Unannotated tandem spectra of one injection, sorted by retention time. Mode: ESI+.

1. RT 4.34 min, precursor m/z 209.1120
> 30 %	105.028
5–30 %	205.048, 192.072, 174.024, 167.037, 149.053, 147.035, 121.031, 109.096, 107.086, 107.043, 105.072, 97.978, 81.105

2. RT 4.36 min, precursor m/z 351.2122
> 30 %	351.211
5–30 %	349.191, 333.206, 257.121
≤ 5 %	349.078, 335.185, 215.023, 211.970, 209.085, 207.097, 207.079, 166.016, 149.052, 105.034

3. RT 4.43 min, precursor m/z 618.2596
> 30 %	618.261, 337.100
5–30 %	616.242, 615.246, 365.128, 323.129, 307.160, 303.147, 275.127, 267.081, 225.102, 174.084, 149.058, 127.092

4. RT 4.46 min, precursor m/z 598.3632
> 30 %	184.069, 133.084
5–30 %	595.328, 581.298, 407.056, 365.140, 337.105, 308.165, 295.192, 284.164, 283.168, 221.134, 185.073, 177.110

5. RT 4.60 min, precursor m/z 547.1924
> 30 %	337.102
5–30 %	338.107, 233.078
≤ 5 %	339.109

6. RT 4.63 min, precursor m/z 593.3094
> 30 %	365.133
5–30 %	367.148, 366.134, 338.101, 337.102, 277.174, 277.105, 177.113, 133.080, 89.054
≤ 5 %	591.300, 87.037

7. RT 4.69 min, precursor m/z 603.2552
> 30 %	365.134
5–30 %	366.138, 261.107

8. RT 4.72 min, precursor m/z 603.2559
> 30 %	365.134
5–30 %	366.134, 261.108

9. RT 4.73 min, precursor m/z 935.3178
> 30 %	935.317, 760.294, 759.287, 584.258, 583.251
5–30 %	761.303, 621.203, 381.900, 356.208, 337.099, 261.109, 237.151, 117.098, 95.080

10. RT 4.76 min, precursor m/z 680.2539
> 30 %	365.133, 337.101
5–30 %	367.140, 366.139, 338.106

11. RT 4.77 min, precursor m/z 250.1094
> 30 %	239.072, 221.063, 199.042, 105.028
5–30 %	241.072, 240.081, 222.063, 203.057, 181.029, 175.076, 163.073, 163.022, 135.046, 133.031

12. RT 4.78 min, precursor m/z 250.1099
> 30 %	240.078, 239.074, 221.061, 199.043, 181.027, 105.028
5–30 %	222.062, 201.037, 200.042, 163.071, 163.020, 135.046, 133.028, 117.034

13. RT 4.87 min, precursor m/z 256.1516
> 30 %	215.021, 105.029
5–30 %	197.009, 178.997, 163.071, 160.986, 106.032

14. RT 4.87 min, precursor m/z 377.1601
> 30 %	313.094, 295.082, 258.098, 215.020, 197.081
5–30 %	296.085, 277.072, 209.064, 206.084, 197.011, 178.999, 160.987, 145.066, 105.029

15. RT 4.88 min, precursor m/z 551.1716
> 30 %	331.061, 313.094, 313.049, 295.080, 215.020
5–30 %	333.060, 332.062, 314.091, 296.087, 277.071, 239.126, 197.007, 177.108, 133.080

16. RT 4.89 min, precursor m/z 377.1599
> 30 %	295.083, 258.098, 215.020
5–30 %	313.094, 277.070, 216.024, 209.065, 206.085, 197.079, 197.009, 190.046, 178.998, 106.033, 105.029

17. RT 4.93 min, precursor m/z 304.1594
> 30 %	287.112, 263.077, 215.019, 153.014
5–30 %	264.079, 251.094, 247.082, 229.071, 219.087, 217.068, 201.074, 199.039, 197.007, 105.029

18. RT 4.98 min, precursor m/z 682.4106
> 30 %	366.136, 365.133, 337.103
5–30 %	367.139, 353.226, 338.104, 283.171, 221.136, 177.108, 133.082, 89.055
≤ 5 %	175.092

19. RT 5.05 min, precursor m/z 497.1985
> 30 %	261.107, 259.091, 133.095
5–30 %	497.203, 464.273, 437.184, 377.155, 333.066, 262.115, 201.163, 177.124, 175.112, 157.098, 126.017

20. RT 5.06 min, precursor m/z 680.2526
> 30 %	365.133, 337.102
5–30 %	366.136, 338.105

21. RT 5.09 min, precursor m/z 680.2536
> 30 %	365.134, 337.102
5–30 %	366.137, 338.104

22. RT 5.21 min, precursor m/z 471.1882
> 30 %	261.106
5–30 %	430.247, 357.235, 339.235, 336.985, 263.074, 259.084, 245.061, 233.074, 200.092, 195.079, 159.108, 153.117, 149.055

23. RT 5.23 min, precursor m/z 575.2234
> 30 %	365.133, 337.103, 261.107
5–30 %	366.138, 338.109, 262.111, 201.122

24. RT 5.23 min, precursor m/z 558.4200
> 30 %	365.131, 337.102
5–30 %	504.318, 366.136, 361.300, 323.160, 261.111, 259.025, 227.170, 217.072, 213.847, 197.009, 133.097, 117.083

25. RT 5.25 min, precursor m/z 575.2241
> 30 %	337.102, 261.108
5–30 %	366.138, 365.132, 338.103, 262.111
≤ 5 %	504.310, 233.076

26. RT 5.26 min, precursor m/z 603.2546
> 30 %	365.135, 261.106
5–30 %	366.140, 338.107, 337.105, 291.155, 289.142, 179.139, 107.042
≤ 5 %	367.143, 283.175, 264.162, 177.032, 102.063

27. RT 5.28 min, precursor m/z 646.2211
> 30 %	337.103, 332.101, 177.025, 149.056
5–30 %	627.130, 469.116, 365.134, 338.103, 334.105, 333.165, 333.107, 261.110, 140.010
≤ 5 %	329.190

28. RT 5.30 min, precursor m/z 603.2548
> 30 %	365.133
5–30 %	366.143, 337.104, 289.103, 262.112, 261.105, 243.096
≤ 5 %	383.192, 367.118, 338.105, 277.768, 233.072, 149.092, 148.056

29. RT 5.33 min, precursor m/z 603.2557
> 30 %	365.134
5–30 %	367.116, 366.137, 337.100, 261.105
≤ 5 %	291.164, 289.150, 219.068

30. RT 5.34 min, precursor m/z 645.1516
> 30 %	469.118
5–30 %	645.151, 471.127, 470.124, 451.108, 411.094, 149.057
≤ 5 %	433.099, 431.104, 429.107, 407.120, 197.039

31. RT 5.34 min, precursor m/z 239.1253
> 30 %	105.029
5–30 %	201.102, 178.994, 172.082, 156.000, 151.025, 142.071, 135.951, 119.080, 107.080, 107.035, 106.031, 93.068, 78.039

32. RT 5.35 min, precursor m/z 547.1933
> 30 %	337.103
5–30 %	338.105, 233.075

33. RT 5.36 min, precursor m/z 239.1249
> 30 %	105.029
5–30 %	208.956, 197.015, 177.046, 152.062, 146.054, 134.105, 117.034, 109.058, 107.017, 106.029, 105.067, 93.065, 91.049

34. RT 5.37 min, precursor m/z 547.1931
> 30 %	337.102
5–30 %	338.104, 233.076
≤ 5 %	261.112

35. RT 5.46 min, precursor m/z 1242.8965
> 30 %	834.607, 818.585, 817.582, 426.319
5–30 %	839.562, 836.613, 835.611, 819.589, 799.569, 427.324, 373.270
≤ 5 %	374.276, 355.260

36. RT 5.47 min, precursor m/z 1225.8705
> 30 %	818.585, 817.579, 373.272
5–30 %	819.586, 800.574, 799.568, 391.282, 374.273, 355.261

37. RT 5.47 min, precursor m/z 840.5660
> 30 %	431.274
5–30 %	449.285, 432.278, 373.272, 355.260
≤ 5 %	840.563, 374.276, 356.263

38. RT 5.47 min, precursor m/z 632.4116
> 30 %	355.261
5–30 %	623.403, 466.255, 465.252, 437.771, 428.766, 419.256, 410.262, 374.284, 373.275, 356.262, 337.099
≤ 5 %	632.410, 605.903

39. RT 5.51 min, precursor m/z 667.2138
> 30 %	353.097, 337.102
5–30 %	609.254, 354.100, 338.104, 227.138

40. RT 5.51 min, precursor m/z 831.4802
> 30 %	423.189, 367.126
5–30 %	426.320, 424.194, 373.274, 368.129, 355.259, 190.049
≤ 5 %	369.132

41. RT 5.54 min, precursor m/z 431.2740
> 30 %	431.274
5–30 %	429.281, 347.090, 342.100, 285.173, 220.051, 195.028, 153.092, 149.058, 137.133, 133.096, 133.058, 123.077, 107.079

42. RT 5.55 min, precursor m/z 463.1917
> 30 %	463.193
5–30 %	393.349, 347.102, 309.095, 291.117, 279.133, 271.106, 261.108, 233.075, 226.108, 213.047, 141.090, 107.078
≤ 5 %	135.074

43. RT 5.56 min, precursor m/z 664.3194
> 30 %	353.098, 337.102
5–30 %	365.130, 354.100, 338.104, 335.218, 287.157, 227.139, 169.097
≤ 5 %	347.180, 149.058

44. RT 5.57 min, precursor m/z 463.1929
> 30 %	463.191
5–30 %	348.103, 347.207, 347.108, 233.075, 105.070
≤ 5 %	316.202, 258.130, 250.054, 234.078, 227.176, 214.039, 172.043, 157.069

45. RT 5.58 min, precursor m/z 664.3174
> 30 %	353.098, 337.103
5–30 %	354.103, 338.106, 336.219, 335.216, 321.206, 287.163, 227.142
≤ 5 %	209.131

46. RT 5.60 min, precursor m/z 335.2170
> 30 %	335.214, 150.059, 149.057, 106.032
5–30 %	280.203, 233.029, 197.014, 166.056, 165.056, 151.063, 133.099, 119.087, 105.029, 97.055

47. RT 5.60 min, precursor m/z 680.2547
> 30 %	365.134, 353.098, 337.103
5–30 %	367.137, 366.136, 354.099, 338.105, 335.219

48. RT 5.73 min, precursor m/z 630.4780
> 30 %	454.128, 453.122, 337.104
5–30 %	455.130, 365.128, 319.188, 317.132
≤ 5 %	383.337, 355.231, 288.172, 281.264

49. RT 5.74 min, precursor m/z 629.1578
> 30 %	454.128, 453.123
5–30 %	629.159, 627.260, 467.218, 435.089, 365.129, 349.121, 337.099, 319.185, 280.259, 244.142, 231.176, 197.036

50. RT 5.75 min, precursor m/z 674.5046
> 30 %	365.132, 337.104, 163.072
5–30 %	671.355, 553.313, 413.207, 343.151, 333.196, 243.091, 164.078, 149.054, 143.082, 117.084, 89.054

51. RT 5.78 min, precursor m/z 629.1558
> 30 %	453.124
5–30 %	629.155, 454.127
≤ 5 %	455.129, 435.113, 431.121

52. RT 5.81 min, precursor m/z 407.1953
> 30 %	190.047, 172.035
5–30 %	351.130, 333.122, 191.050, 173.038, 144.040
≤ 5 %	180.101

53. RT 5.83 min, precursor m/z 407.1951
> 30 %	333.121, 190.047, 172.036
5–30 %	351.132, 334.124, 191.048

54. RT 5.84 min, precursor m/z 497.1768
> 30 %	497.173, 261.110
5–30 %	365.132, 337.094, 333.202, 278.086, 233.072, 147.114, 146.096, 137.097, 135.109, 125.054, 115.070, 105.032

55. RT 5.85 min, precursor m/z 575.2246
> 30 %	365.133, 337.102, 261.107
5–30 %	366.137, 339.106, 338.104, 335.085, 262.110

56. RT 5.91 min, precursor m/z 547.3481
> 30 %	337.103
5–30 %	338.102, 307.089, 233.077
≤ 5 %	339.109, 308.100

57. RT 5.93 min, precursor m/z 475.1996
> 30 %	361.122, 355.175, 149.057
5–30 %	415.168, 257.098, 246.133, 243.130, 233.074, 163.068, 159.071, 150.058, 136.115, 105.067, 105.030

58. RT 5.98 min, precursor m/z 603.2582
> 30 %	365.133, 261.108
5–30 %	415.247, 413.213, 401.214, 366.136, 337.096, 261.082, 233.072, 227.126, 213.108, 191.139, 141.088
≤ 5 %	262.109

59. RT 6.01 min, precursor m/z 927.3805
> 30 %	927.383
5–30 %	923.019, 867.354, 613.293
≤ 5 %	924.453, 924.010, 869.374, 868.367, 808.337, 683.045, 425.227, 337.108, 261.109, 121.095

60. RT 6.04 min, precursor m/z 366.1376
> 30 %	149.056, 105.029
5–30 %	181.046, 162.978, 134.980, 106.032
≤ 5 %	152.993

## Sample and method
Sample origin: Homo sapiens
MS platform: maXis
Study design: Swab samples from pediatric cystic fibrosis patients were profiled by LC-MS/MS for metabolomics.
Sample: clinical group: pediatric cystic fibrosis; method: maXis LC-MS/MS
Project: Pediatric CF samples
MassIVE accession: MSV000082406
